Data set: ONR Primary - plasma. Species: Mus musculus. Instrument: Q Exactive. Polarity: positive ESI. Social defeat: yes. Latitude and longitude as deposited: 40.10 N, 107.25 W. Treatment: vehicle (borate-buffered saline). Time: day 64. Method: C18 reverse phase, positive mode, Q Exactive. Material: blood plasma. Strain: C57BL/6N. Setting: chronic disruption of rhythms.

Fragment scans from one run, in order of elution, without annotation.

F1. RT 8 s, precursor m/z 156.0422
TOP (above 70% of base peak): 72.9374, 113.9638, 156.0420. HIGH (30-70%): 131.9745. MID (10-30%): 90.9479, 115.9640. LOW (below 10%): 51.9635, 73.0026, 73.9379, 74.0967, 96.9372, 114.9658, 132.9589, 132.9762, 133.9751, 138.9596.

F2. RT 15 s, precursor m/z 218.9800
TOP (above 70% of base peak): 82.9450. HIGH (30-70%): 159.0506, 177.0611. MID (10-30%): 62.9821, 90.9767. LOW (below 10%): 80.9479, 86.9930, 87.9772, 98.9751.

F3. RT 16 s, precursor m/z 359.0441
TOP (above 70% of base peak): 359.0439. HIGH (30-70%): 269.0483. MID (10-30%): 132.0032, 199.9906, 204.0245, 287.0587, 301.0379. LOW (below 10%): 62.9822, 96.9219, 112.8958, 134.0190, 138.0526, 146.0186, 160.0348, 175.0454, 178.0085, 189.0608, 191.0394, 226.0061, 243.0334, 255.0327, 257.0487, 270.0510, 271.0638, 283.0264, 313.0359, 315.0535, 341.0313.

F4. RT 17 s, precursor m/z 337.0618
TOP (above 70% of base peak): 337.0616. MID (10-30%): 132.0032, 203.0766, 204.0244, 279.0562. LOW (below 10%): 62.9821, 72.0808, 80.9479, 125.0209, 134.0188, 138.0524, 140.0681, 146.0187, 160.0343, 162.0497, 164.0294, 175.0453, 178.0087, 184.0946, 189.0618, 217.0561, 221.0518, 221.0871, 233.0510, 235.0669, 247.0665, 261.0454, 265.0641.

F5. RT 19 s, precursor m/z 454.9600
TOP (above 70% of base peak): 396.9907. HIGH (30-70%): 80.9480, 418.9821. LOW (below 10%): 96.9217, 118.0860, 135.0025, 150.9771, 183.9273, 278.9537, 331.0437, 397.9920, 410.4529.

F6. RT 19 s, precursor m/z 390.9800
TOP (above 70% of base peak): 300.9957. HIGH (30-70%): 80.9480, 124.9374, 135.0033, 164.9308. MID (10-30%): 56.9068, 162.0505, 163.0925, 211.9963, 264.2433, 289.2934, 381.6925.

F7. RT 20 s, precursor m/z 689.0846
TOP (above 70% of base peak): 315.0793. MID (10-30%): 353.0354, 396.9925. LOW (below 10%): 182.0424, 257.0746, 316.0815, 337.0590.

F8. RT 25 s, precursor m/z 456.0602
TOP (above 70% of base peak): 331.0446. HIGH (30-70%): 287.0542. MID (10-30%): 225.0550, 243.0646, 305.0658, 332.0489. LOW (below 10%): 56.9652, 143.9376, 157.0058, 173.1153, 201.0555, 261.0759, 269.0455, 337.0606, 344.0544, 349.0565, 422.7973.

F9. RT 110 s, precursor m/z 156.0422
TOP (above 70% of base peak): 156.0421. HIGH (30-70%): 72.9375, 113.9639. MID (10-30%): 74.0967, 115.9637, 131.9747. LOW (below 10%): 73.9382, 84.0119, 90.9478, 114.9651, 130.0629.

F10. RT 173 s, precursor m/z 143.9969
TOP (above 70% of base peak): 84.9598. HIGH (30-70%): 121.9661, 122.0192. MID (10-30%): 102.9705, 120.0239. LOW (below 10%): 56.9653, 62.9294, 97.0075, 103.9557, 120.9809, 134.0125.

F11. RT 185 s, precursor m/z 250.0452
TOP (above 70% of base peak): 250.0445. MID (10-30%): 232.1697. LOW (below 10%): 50.0256, 55.9578, 146.8323.

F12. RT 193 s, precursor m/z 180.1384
TOP (above 70% of base peak): 180.1381. MID (10-30%): 56.9653, 116.0018, 134.0126. LOW (below 10%): 97.9913, 109.0516, 116.9719, 138.9589, 156.9697.

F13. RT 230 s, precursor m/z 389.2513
TOP (above 70% of base peak): 389.2495. LOW (below 10%): 62.9978, 72.9311, 116.9386, 263.8571.

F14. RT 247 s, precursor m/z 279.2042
TOP (above 70% of base peak): 279.2037. MID (10-30%): 80.9481. LOW (below 10%): 98.9229, 178.7932.

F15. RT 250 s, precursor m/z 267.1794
TOP (above 70% of base peak): 267.1791. MID (10-30%): 207.1476. LOW (below 10%): 55.9966, 83.0217, 191.1071, 212.2245, 213.7724.

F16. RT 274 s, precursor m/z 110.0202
TOP (above 70% of base peak): 87.0042. MID (10-30%): 72.9375, 96.0094. LOW (below 10%): 67.0546, 77.9989, 81.0699, 90.9477, 105.0034.

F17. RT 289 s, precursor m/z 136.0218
TOP (above 70% of base peak): 136.0217. LOW (below 10%): 91.0543, 93.0698, 109.0763.

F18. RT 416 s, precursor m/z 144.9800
TOP (above 70% of base peak): 121.9661. MID (10-30%): 62.9294, 103.9555. LOW (below 10%): 144.9822.

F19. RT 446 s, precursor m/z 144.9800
TOP (above 70% of base peak): 121.9661. MID (10-30%): 62.9294, 103.9555. LOW (below 10%): 144.9821.

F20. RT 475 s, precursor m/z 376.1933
TOP (above 70% of base peak): 335.1660. MID (10-30%): 333.1511, 336.1691. LOW (below 10%): 188.9976, 334.1559, 351.1631.

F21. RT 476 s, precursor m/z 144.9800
TOP (above 70% of base peak): 121.9661. MID (10-30%): 62.9294, 103.9555. LOW (below 10%): 144.9821.

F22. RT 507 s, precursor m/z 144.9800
TOP (above 70% of base peak): 121.9661. MID (10-30%): 62.9294, 103.9555. LOW (below 10%): 144.9821.

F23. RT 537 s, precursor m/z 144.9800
TOP (above 70% of base peak): 121.9662. MID (10-30%): 62.9295, 103.9556. LOW (below 10%): 144.9822.

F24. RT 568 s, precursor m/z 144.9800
TOP (above 70% of base peak): 121.9661. MID (10-30%): 62.9294, 103.9556. LOW (below 10%): 144.9820.

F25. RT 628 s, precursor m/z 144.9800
TOP (above 70% of base peak): 121.9661. MID (10-30%): 62.9295, 103.9556. LOW (below 10%): 120.9652.

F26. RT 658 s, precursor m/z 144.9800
TOP (above 70% of base peak): 121.9662. MID (10-30%): 62.9295, 103.9554.

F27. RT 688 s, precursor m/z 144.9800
TOP (above 70% of base peak): 121.9662. MID (10-30%): 62.9295, 103.9556. LOW (below 10%): 144.9821.

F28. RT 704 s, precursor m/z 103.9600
TOP (above 70% of base peak): 62.9294. LOW (below 10%): 75.9951.
